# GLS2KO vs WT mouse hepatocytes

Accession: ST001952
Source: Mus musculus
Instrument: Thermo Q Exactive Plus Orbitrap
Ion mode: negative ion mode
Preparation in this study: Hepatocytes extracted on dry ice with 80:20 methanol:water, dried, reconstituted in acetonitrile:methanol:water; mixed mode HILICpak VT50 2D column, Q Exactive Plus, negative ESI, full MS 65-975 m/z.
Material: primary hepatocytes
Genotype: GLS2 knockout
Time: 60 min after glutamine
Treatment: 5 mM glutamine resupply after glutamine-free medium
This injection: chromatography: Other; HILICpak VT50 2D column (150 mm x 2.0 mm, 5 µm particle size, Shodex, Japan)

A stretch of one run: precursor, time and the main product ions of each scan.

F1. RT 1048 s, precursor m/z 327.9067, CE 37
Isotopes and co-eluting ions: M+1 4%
Dominant, >50%	126.905

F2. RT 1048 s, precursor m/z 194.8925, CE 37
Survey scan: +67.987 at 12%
Dominant, >50%	126.905
Minor, 4-15%	194.893

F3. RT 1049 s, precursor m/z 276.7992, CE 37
Dominant, >50%	126.905	276.799

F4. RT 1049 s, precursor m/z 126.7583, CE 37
Dominant, >50%	126.905

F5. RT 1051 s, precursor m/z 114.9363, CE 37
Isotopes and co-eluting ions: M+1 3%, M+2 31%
Dominant, >50%	114.936
Minor, 4-15%	72.063
Trace, <4%	57.328	62.310	70.944	86.422

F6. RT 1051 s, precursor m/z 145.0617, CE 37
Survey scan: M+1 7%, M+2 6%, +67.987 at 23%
Dominant, >50%	52.252	56.751	84.585	120.748

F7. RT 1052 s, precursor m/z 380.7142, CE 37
Dominant, >50%	126.905
Minor, 4-15%	380.715

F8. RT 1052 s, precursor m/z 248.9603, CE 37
Dominant, >50%	98.949
Minor, 4-15%	126.905
Trace, <4%	112.986	168.029

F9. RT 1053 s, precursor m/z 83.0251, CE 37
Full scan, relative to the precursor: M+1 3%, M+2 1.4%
Dominant, >50%	83.025
Trace, <4%	64.165	75.556

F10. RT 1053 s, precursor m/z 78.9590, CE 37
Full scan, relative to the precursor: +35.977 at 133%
Dominant, >50%	78.959
Minor, 4-15%	71.030
Trace, <4%	56.905	65.958

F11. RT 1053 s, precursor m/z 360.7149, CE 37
Dominant, >50%	126.905	360.715
Minor, 4-15%	55.451	57.313	333.532

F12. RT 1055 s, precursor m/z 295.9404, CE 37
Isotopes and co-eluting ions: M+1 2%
Dominant, >50%	126.905
Trace, <4%	146.046	295.941

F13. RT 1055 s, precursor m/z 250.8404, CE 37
Dominant, >50%	100.946
Major, 15-50%	250.840
Minor, 4-15%	126.905
Trace, <4%	184.723

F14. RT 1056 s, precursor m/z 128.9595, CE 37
Dominant, >50%	52.043	63.217	64.303	72.577	73.192	79.402	80.493

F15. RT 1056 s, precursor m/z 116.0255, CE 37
Dominant, >50%	89.014	116.025
Minor, 4-15%	55.041	63.508	73.293	73.425	87.318	101.510	106.431

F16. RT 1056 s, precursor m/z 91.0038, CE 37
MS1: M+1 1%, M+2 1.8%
Dominant, >50%	71.288
Major, 15-50%	53.025	82.254

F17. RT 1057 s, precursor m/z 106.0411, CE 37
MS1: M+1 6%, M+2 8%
Dominant, >50%	106.041
Major, 15-50%	65.014
Minor, 4-15%	55.989	59.527	59.771	59.802	64.472	72.551	72.555	83.208	84.646	102.757

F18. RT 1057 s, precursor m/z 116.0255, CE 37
Dominant, >50%	73.030
Minor, 4-15%	53.497	72.469	74.818	82.458	90.010	100.949	108.235	110.228

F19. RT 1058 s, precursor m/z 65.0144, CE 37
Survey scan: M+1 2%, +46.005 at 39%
Dominant, >50%	65.014
Minor, 4-15%	64.007

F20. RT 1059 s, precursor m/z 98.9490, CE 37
Dominant, >50%	98.949
Minor, 4-15%	82.954

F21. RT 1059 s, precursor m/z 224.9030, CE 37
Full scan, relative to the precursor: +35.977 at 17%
Dominant, >50%	126.905

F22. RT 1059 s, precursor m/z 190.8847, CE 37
Dominant, >50%	190.885
Major, 15-50%	174.890
Trace, <4%	60.637	61.150	66.211	164.658

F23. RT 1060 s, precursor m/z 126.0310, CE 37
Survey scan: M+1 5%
Dominant, >50%	126.031
Major, 15-50%	64.201	72.712	110.984

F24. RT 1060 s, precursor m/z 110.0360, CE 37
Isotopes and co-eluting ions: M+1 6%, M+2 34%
Dominant, >50%	61.579	66.365	82.030

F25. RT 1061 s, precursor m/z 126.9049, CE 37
Dominant, >50%	126.905

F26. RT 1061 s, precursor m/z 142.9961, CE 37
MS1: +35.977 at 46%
Dominant, >50%	75.009
Minor, 4-15%	58.976	73.894

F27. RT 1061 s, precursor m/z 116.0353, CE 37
Dominant, >50%	89.015
Minor, 4-15%	56.023	97.952

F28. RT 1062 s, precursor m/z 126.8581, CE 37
Dominant, >50%	126.905
Trace, <4%	127.049

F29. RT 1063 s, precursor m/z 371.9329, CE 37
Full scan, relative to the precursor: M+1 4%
Dominant, >50%	126.905

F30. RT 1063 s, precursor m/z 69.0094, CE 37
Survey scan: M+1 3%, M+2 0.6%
Dominant, >50%	69.009
Trace, <4%	67.939

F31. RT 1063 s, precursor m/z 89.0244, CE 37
Dominant, >50%	89.024
Minor, 4-15%	64.186	73.905	75.444	83.196

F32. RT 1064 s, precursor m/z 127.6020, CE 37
Dominant, >50%	68.054	86.016

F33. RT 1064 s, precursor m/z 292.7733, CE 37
Dominant, >50%	126.905
Major, 15-50%	292.773

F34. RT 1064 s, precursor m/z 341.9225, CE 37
Dominant, >50%	126.905
Minor, 4-15%	71.225
Trace, <4%	55.368

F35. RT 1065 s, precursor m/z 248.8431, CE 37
Dominant, >50%	98.949
Minor, 4-15%	112.986	126.905	248.843

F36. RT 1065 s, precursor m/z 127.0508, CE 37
Dominant, >50%	126.905
Trace, <4%	127.049

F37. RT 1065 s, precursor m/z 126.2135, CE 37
Dominant, >50%	126.214
Major, 15-50%	117.972

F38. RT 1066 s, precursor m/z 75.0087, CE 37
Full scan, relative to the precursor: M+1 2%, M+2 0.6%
Dominant, >50%	75.009
Minor, 4-15%	72.993

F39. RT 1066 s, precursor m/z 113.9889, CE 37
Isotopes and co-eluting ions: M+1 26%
Dominant, >50%	59.418	65.617	68.983	74.639	82.381

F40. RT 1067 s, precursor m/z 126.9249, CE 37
Dominant, >50%	126.905
Trace, <4%	127.049

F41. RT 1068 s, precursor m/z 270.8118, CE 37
Dominant, >50%	126.905

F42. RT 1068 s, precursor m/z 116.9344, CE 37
Dominant, >50%	73.029	116.935
Minor, 4-15%	64.927	90.010	103.968	103.977

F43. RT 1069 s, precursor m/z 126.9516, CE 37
Dominant, >50%	126.905

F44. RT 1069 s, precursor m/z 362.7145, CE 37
Dominant, >50%	126.905	362.714
Minor, 4-15%	54.297	54.329	67.345	72.358	76.036	89.736	179.440	250.406

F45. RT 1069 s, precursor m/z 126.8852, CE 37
Dominant, >50%	126.905
Trace, <4%	127.048

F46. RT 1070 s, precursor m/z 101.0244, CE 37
Dominant, >50%	84.951

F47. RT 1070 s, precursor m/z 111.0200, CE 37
Dominant, >50%	78.959
Minor, 4-15%	111.020
Trace, <4%	51.659	52.681	54.687	88.651	88.813

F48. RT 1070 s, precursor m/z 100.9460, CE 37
Dominant, >50%	100.946
Minor, 4-15%	84.951

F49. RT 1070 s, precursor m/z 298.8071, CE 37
Dominant, >50%	126.905
Major, 15-50%	53.413	83.875	106.217	223.204	245.472
Minor, 4-15%	86.757

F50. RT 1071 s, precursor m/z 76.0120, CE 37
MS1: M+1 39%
Dominant, >50%	76.012
Minor, 4-15%	57.095	64.218

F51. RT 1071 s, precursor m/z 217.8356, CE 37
Dominant, >50%	217.836
Major, 15-50%	126.905
Trace, <4%	54.057	54.966
